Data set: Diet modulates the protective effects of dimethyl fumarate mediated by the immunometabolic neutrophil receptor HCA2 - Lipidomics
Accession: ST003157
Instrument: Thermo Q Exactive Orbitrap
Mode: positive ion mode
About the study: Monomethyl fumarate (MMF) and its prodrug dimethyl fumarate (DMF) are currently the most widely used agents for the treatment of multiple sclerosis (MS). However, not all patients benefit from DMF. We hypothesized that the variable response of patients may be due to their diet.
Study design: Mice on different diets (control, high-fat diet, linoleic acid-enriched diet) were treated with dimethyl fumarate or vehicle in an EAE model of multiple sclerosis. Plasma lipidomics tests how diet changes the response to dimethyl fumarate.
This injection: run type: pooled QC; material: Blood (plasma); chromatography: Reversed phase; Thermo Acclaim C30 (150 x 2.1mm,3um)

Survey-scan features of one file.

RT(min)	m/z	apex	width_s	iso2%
7.15	742.477	1.8e5	12	-
7.15	935.645	1.8e5	20	-
7.19	1169.713	5.4e5	10	-
7.19	1430.835	5.3e5	9	32
7.19	880.584	3.5e5	15	-
7.19	719.568	3.0e5	13	-
7.19	766.537	2.9e5	16	-
7.19	647.502	2.8e5	10	-
7.19	863.552	2.1e5	10	-
7.19	1213.673	1.7e5	8	-
7.22	794.491	8.2e5	16	14
7.22	634.480	5.9e5	14	-
7.22	553.388	5.6e5	9	-
7.22	733.842	4.2e5	25	-
7.22	597.486	3.8e5	14	-
7.22	1153.719	3.3e5	9	-
7.22	1452.815	2.8e5	9	-
7.22	813.537	2.2e5	8	-
7.22	531.407	2.2e5	9	-
7.22	1091.245	2.1e5	15	-
7.25	733.174	5.4e5	22	-
7.25	1105.695	4.3e5	9	22
7.25	1083.713	2.9e5	13	-
7.25	1175.700	2.1e5	9	-
7.25	734.177	2.0e5	27	-
7.25	654.529	1.8e5	8	-
7.25	1398.809	1.7e5	9	-
7.28	844.506	1.7e6	13	-
7.28	694.522	8.1e5	10	-
7.28	912.494	3.7e5	15	-
7.28	792.494	3.6e5	20	-
7.28	1243.749	2.6e5	10	-
7.28	980.482	2.4e5	10	-
7.28	754.480	2.4e5	9	-
7.30	829.677	3.7e5	15	-
7.30	858.522	2.4e5	18	-
7.30	1090.744	1.9e5	15	-
7.33	703.823	3.3e5	25	-
7.33	812.520	2.2e5	7	-
7.36	774.562	3.4e6	14	16
7.36	937.526	6.1e5	13	-
7.36	762.503	3.1e5	14	-
7.36	1124.498	2.3e5	16	-
7.36	914.594	2.2e5	18	-
7.36	621.486	2.0e5	12	-
7.36	1212.792	1.8e5	7	-
7.40	920.536	3.5e6	13	17
7.40	870.521	3.3e6	13	-
7.40	630.445	2.5e6	13	7
7.40	868.523	1.0e6	13	-
7.40	924.267	9.7e5	9	67
7.40	796.545	8.6e5	13	-
7.40	988.524	7.8e5	13	-
7.40	718.498	6.1e5	16	-
7.40	1611.116	5.2e5	10	-
7.40	590.480	5.0e5	11	-
7.40	1046.719	4.8e5	15	-
7.40	910.506	4.6e5	11	-
7.40	1056.514	4.4e5	13	-
7.40	938.509	4.3e5	27	-
7.40	1068.731	3.7e5	18	-
7.40	1006.495	3.5e5	13	-
7.40	861.494	3.2e5	20	-
7.40	934.552	3.1e5	11	-
7.40	889.616	3.0e5	13	50
7.40	1682.107	2.9e5	11	-
7.40	860.491	2.8e5	16	-
7.40	1074.482	2.4e5	13	-
7.40	698.432	2.0e5	9	-
7.40	892.582	1.9e5	18	-
7.44	677.558	9.4e5	14	-
7.44	818.507	9.2e5	16	-
7.44	1582.078	8.9e5	19	-
7.44	1632.092	6.9e5	11	-
7.44	780.477	6.6e5	13	-
7.44	780.492	5.4e5	13	-
7.44	760.198	4.3e5	12	-
7.44	784.566	4.1e5	16	-
7.44	810.593	2.6e5	15	-
7.48	820.506	4.2e6	14	12
7.48	727.573	1.8e6	17	13
7.48	798.562	1.5e6	14	-
7.48	768.493	1.0e6	12	-
7.48	429.371	9.7e5	16	-
7.48	742.536	7.4e5	18	15
7.48	1532.061	7.3e5	14	-
7.48	749.555	6.3e5	14	-
7.48	1024.706	5.7e5	19	-
7.48	1482.045	5.1e5	9	61
7.48	927.495	4.9e5	12	-
7.48	956.479	4.4e5	12	-
7.48	810.477	4.2e5	12	42
7.48	1511.085	4.2e5	16	-
7.48	689.148	4.0e5	14	-
7.48	699.539	3.8e5	12	-
7.48	693.445	3.8e5	16	-
7.48	884.536	3.4e5	16	-
7.48	838.496	3.3e5	23	-
7.48	834.522	3.2e5	26	-
7.48	573.486	2.7e5	12	-
7.48	803.036	2.6e5	14	-
7.48	1167.801	2.4e5	11	-
7.48	1556.064	1.9e5	13	-
7.48	1092.456	1.7e5	12	-
7.52	623.502	2.5e6	14	10
7.52	1474.839	1.1e6	11	-
7.52	900.557	9.3e5	12	-
7.52	905.516	6.5e5	16	-
7.52	888.490	6.2e5	14	-
7.52	1491.866	5.5e5	11	-
7.52	1497.821	5.3e5	11	-
7.52	738.645	4.0e5	11	-
7.52	839.553	3.6e5	12	-
7.52	820.544	3.4e5	14	-
7.52	1024.466	2.9e5	14	-
7.52	789.586	2.9e5	12	-
7.52	764.517	2.6e5	24	-
7.52	1119.502	2.2e5	14	-
7.56	674.473	2.5e5	9	-
7.59	826.534	3.6e6	15	-
7.59	894.522	6.5e5	11	-
7.59	837.494	5.9e5	22	-
7.59	649.517	3.1e5	18	-
7.59	762.540	2.0e5	11	-
7.63	792.552	8.0e6	13	-
7.63	846.521	7.2e6	16	12
7.63	721.584	2.9e6	16	11
7.63	880.582	2.3e6	13	21
7.63	794.509	1.5e6	21	29
7.63	814.534	1.4e6	16	-
7.63	1558.076	1.3e6	21	-
7.63	1508.063	1.1e6	13	56
7.63	1249.736	9.6e5	10	-
7.63	743.568	9.5e5	13	14
7.63	1227.752	8.9e5	10	-
7.63	914.508	8.9e5	21	-
7.63	825.585	8.8e5	13	-
7.63	982.496	5.9e5	13	-
7.63	824.577	5.9e5	37	-
7.63	756.461	5.7e5	16	-
7.63	809.682	5.2e5	16	-
7.63	815.598	4.1e5	18	-
7.63	1486.083	4.0e5	13	-
7.63	1168.304	3.4e5	16	-
7.63	1050.483	3.3e5	13	-
7.63	848.575	3.2e5	22	-
7.63	1156.303	3.1e5	13	-
7.63	831.656	3.0e5	9	-
7.63	1229.760	2.8e5	10	-
7.67	803.601	2.2e6	13	-
7.67	1534.078	1.9e6	16	-
7.67	1512.096	1.8e6	16	46
7.67	863.509	1.1e6	16	-
7.67	549.487	9.3e5	14	-
7.67	788.519	9.3e5	11	-
7.67	1002.693	7.5e5	23	-
7.67	836.493	5.6e5	18	-
7.67	719.460	4.6e5	30	-
7.67	1602.070	4.6e5	14	-
7.67	597.485	4.0e5	11	-
7.67	1519.105	3.5e5	11	-
7.67	795.563	2.6e5	16	-
7.67	864.614	2.3e5	21	-
7.73	1634.109	6.2e6	12	55
7.73	1584.094	6.2e6	14	-
7.73	1562.110	5.4e6	22	-
7.73	1612.126	5.1e6	12	59
7.73	844.522	3.0e6	16	-
7.73	734.575	2.0e6	12	-
7.73	964.522	1.3e6	16	-
7.73	913.526	1.3e6	16	-
7.73	1206.322	1.2e6	12	-
7.73	692.521	1.2e6	17	-
7.73	1652.081	1.0e6	14	-
7.73	829.047	1.0e6	9	-
7.73	572.524	1.0e6	12	-
7.73	980.681	9.7e5	19	-
7.73	738.504	9.5e5	12	-
7.73	886.506	9.5e5	14	-
7.73	1231.332	8.7e5	12	-
7.73	804.043	7.3e5	24	-
7.73	1181.314	6.8e5	14	-
7.73	865.619	6.8e5	14	-
7.73	910.549	6.5e5	14	-
7.73	1032.509	5.6e5	16	-
7.73	1219.328	5.0e5	22	-
7.73	769.477	4.8e5	12	-
7.73	1585.604	4.1e5	16	-
7.73	445.366	3.2e5	23	-
7.78	1608.093	1.4e6	19	-
7.78	554.513	1.0e6	12	-
7.78	1193.312	4.5e5	12	-
7.78	1215.810	3.2e5	12	-
7.78	1626.068	2.8e5	16	-
7.83	903.495	4.5e6	10	-
7.83	818.566	4.0e6	20	16
7.83	764.557	2.7e6	13	-
7.83	741.551	1.7e6	13	-
7.83	1661.048	9.6e5	22	-
7.83	816.041	3.4e5	18	-
7.86	719.568	8.8e6	13	-
7.86	881.513	8.6e6	10	19
7.86	859.530	6.6e6	10	16
7.86	971.483	1.5e6	10	-
7.86	1740.036	1.4e6	10	-
7.86	1718.053	1.3e6	13	-
7.86	1639.065	1.1e6	28	-
7.86	1615.073	1.0e6	10	-
7.86	1039.468	8.8e5	13	-
7.86	1735.081	8.5e5	10	-
7.86	958.665	8.4e5	25	-
7.86	802.592	5.8e5	30	-
7.86	1764.025	5.4e5	16	-
7.86	313.272	3.4e5	10	-
7.91	718.537	3.1e6	16	10
7.91	1663.068	2.9e6	13	67
7.91	1641.087	2.6e6	13	60
7.91	738.540	1.8e6	13	-
7.91	1685.053	1.7e6	13	84
7.91	1194.324	1.0e6	16	-
7.91	936.652	8.4e5	19	-
7.91	715.574	8.0e5	13	-
7.91	724.630	7.0e5	13	-
7.91	1699.064	6.2e5	13	-
7.91	1599.113	5.8e5	22	-
7.91	817.050	4.8e5	14	-
7.91	1744.055	4.3e5	16	-
7.91	1677.083	4.3e5	25	-
7.95	586.436	4.3e6	14	-
7.95	820.523	3.9e6	14	-
7.95	1538.112	3.7e6	16	38
7.95	1195.329	3.1e6	14	-
7.95	1610.108	3.0e6	13	-
7.95	1560.094	2.6e6	16	-
7.95	1667.104	2.2e6	14	62
7.95	805.052	1.7e6	14	-
7.95	1654.093	1.5e6	16	-
7.95	1182.825	1.5e6	19	-
7.95	1207.833	1.5e6	11	-
7.95	1196.837	1.4e6	19	-
7.95	1711.067	1.2e6	19	77
7.95	841.616	1.1e6	17	-
7.95	1087.683	1.1e6	13	-
7.95	1183.326	8.9e5	14	-
7.95	915.139	7.2e5	20	-
7.95	1628.079	6.2e5	19	-
7.95	1230.328	6.1e5	16	-
7.95	530.374	5.9e5	11	-
7.95	790.571	5.7e5	16	-
7.95	714.505	5.0e5	16	-
7.95	1766.044	5.0e5	22	-
7.95	1241.823	4.4e5	28	-
7.95	850.592	3.7e5	22	-
7.95	1650.084	3.5e5	11	-
7.95	1149.550	3.4e5	14	-
7.95	1245.298	2.8e5	16	-
7.95	1753.037	2.7e5	16	-
7.95	1672.070	2.5e5	14	-
8.00	902.573	8.9e6	14	17
8.00	907.529	3.5e6	17	16
8.00	885.546	2.9e6	11	25
8.00	782.629	2.4e6	14	-
8.00	889.525	1.7e6	17	15
8.00	929.509	1.6e6	14	-
8.00	940.523	1.4e6	20	-
8.00	664.527	1.3e6	20	-
8.00	1638.147	1.2e6	9	-
8.00	1229.828	1.1e6	11	-
8.00	1573.101	1.0e6	11	-
8.00	1617.091	8.9e5	14	-
8.00	862.507	8.9e5	17	-
8.00	745.477	8.4e5	17	-
8.00	1660.133	8.2e5	9	-
8.00	1551.113	7.1e5	15	-
8.00	782.686	6.7e5	14	-
8.00	911.616	6.3e5	11	-
8.00	1257.804	5.2e5	11	-
8.00	1721.061	5.0e5	23	-
8.00	997.499	4.8e5	14	-
8.00	840.620	3.3e5	22	-
8.00	1171.531	2.6e5	20	-
8.05	852.558	4.5e6	15	-
8.05	878.566	4.4e6	29	-
8.05	790.534	3.0e6	17	-
8.05	857.517	2.9e6	12	-
8.05	835.532	1.8e6	17	-
8.05	764.521	1.4e6	14	-
8.05	1008.510	6.8e5	22	-
8.05	892.626	4.0e5	22	-
8.05	1076.501	4.0e5	20	-
8.10	879.496	1.7e6	12	-
8.10	507.401	1.4e6	12	-
8.10	718.582	5.7e5	12	-
8.10	781.643	5.1e5	11	-
8.10	779.605	4.9e5	20	-
8.10	914.638	4.9e5	24	-
8.10	690.540	4.6e5	13	-
8.10	792.041	4.2e5	25	-
8.15	1476.856	2.1e6	13	34
8.15	1493.882	1.0e6	10	40
8.15	844.583	2.4e5	13	-
8.20	623.503	7.4e6	13	-
8.20	601.518	5.6e6	13	11
8.20	839.553	3.7e6	13	17
8.20	883.530	1.6e6	13	-
8.20	822.526	1.3e6	16	-
8.20	1498.837	1.2e6	13	41
8.20	882.598	1.2e6	16	-
8.20	607.389	1.1e6	10	-
8.20	905.513	9.0e5	13	-
8.20	791.604	4.8e5	10	-
8.20	1648.051	4.3e5	10	69
8.20	862.548	3.2e5	13	-
8.20	1041.492	2.4e5	11	-
8.23	740.559	5.0e6	16	11
8.23	762.539	9.1e5	11	-
8.23	714.541	6.3e5	16	-
8.23	867.493	4.8e5	10	-
8.23	838.570	4.3e5	11	-
8.23	822.600	3.2e5	11	-
8.27	766.535	9.1e6	14	-
8.27	846.521	4.7e6	14	-
8.27	816.589	2.8e6	14	-
8.27	740.522	1.8e6	10	-
8.27	834.527	1.5e6	11	-
8.27	794.511	1.1e6	11	-
8.27	836.493	4.7e5	7	-
8.27	1626.067	4.6e5	11	-
8.27	982.498	4.5e5	11	-
8.32	805.619	6.1e6	12	-
8.32	649.517	2.1e6	10	-
8.32	827.598	1.7e6	23	-
8.32	865.569	1.1e6	10	-
8.32	800.580	8.6e5	26	-
8.32	750.563	8.4e5	17	-
8.37	896.534	7.2e6	24	29
8.37	1610.109	4.2e6	21	-
8.37	1550.108	3.1e6	15	69
8.37	1220.339	2.3e6	12	-
8.37	818.563	2.1e6	18	-
8.37	1219.825	9.1e5	26	-
8.42	1406.138	8.8e6	12	37
8.42	1986.892	8.5e6	9	-
8.42	2038.392	7.7e6	9	-
8.42	1634.611	6.6e6	12	54
8.42	2440.668	6.2e6	9	44
8.42	1179.831	5.7e6	12	-
8.42	1582.613	5.2e6	9	-
8.42	1531.616	5.0e6	12	-
8.42	1231.331	4.8e6	15	-
8.42	2338.680	4.2e6	9	-
8.42	2038.889	3.9e6	12	-
8.42	1571.620	3.6e6	9	-
8.42	1576.125	3.3e6	15	-
8.42	1428.119	3.2e6	12	39
8.42	766.572	3.0e6	18	-
8.42	685.561	3.0e6	15	-
8.42	844.519	3.0e6	19	-
8.42	1600.114	3.0e6	19	-
8.42	1128.832	2.8e6	12	-
8.42	1573.626	2.8e6	9	-
8.42	807.672	2.6e6	15	-
8.42	1702.095	2.5e6	19	83
8.42	808.653	2.5e6	12	-
8.42	2027.394	2.3e6	12	-
8.42	1574.113	2.2e6	12	-
8.42	1625.123	1.9e6	12	-
8.42	1485.130	1.8e6	12	-
8.42	1233.342	1.6e6	19	-
8.42	817.557	1.5e6	38	-
8.42	1605.111	1.4e6	12	-
8.42	1651.090	1.4e6	9	-
8.42	1609.105	1.4e6	16	-
8.42	1459.120	1.3e6	15	-
8.42	790.576	1.3e6	22	-
8.42	666.482	1.1e6	19	-
8.42	848.603	8.9e5	12	-
8.47	1535.157	5.4e6	16	42
8.47	1999.400	3.1e6	12	-
8.47	703.637	3.1e6	16	-
8.47	1596.623	2.7e6	16	-
8.47	1999.900	2.2e6	12	-
8.47	716.554	2.1e6	19	-
8.47	1988.395	1.9e6	12	-
8.47	1597.122	1.9e6	16	-
8.47	1622.601	1.4e6	12	-
8.47	1668.102	1.3e6	25	-
8.47	1522.120	1.2e6	12	-
8.47	1481.110	1.1e6	12	-
8.47	1265.822	1.1e6	12	-
8.47	865.619	9.9e5	22	-
8.52	1512.094	8.0e6	19	-
8.52	776.577	6.2e6	16	-
8.52	1648.123	3.0e6	12	-
8.52	1244.839	2.5e6	12	-
8.52	1410.108	1.3e6	12	-
8.58	1664.158	7.2e6	13	48
8.58	815.551	4.4e6	10	-
8.58	1557.130	3.9e6	12	57
8.58	802.593	3.3e6	25	-
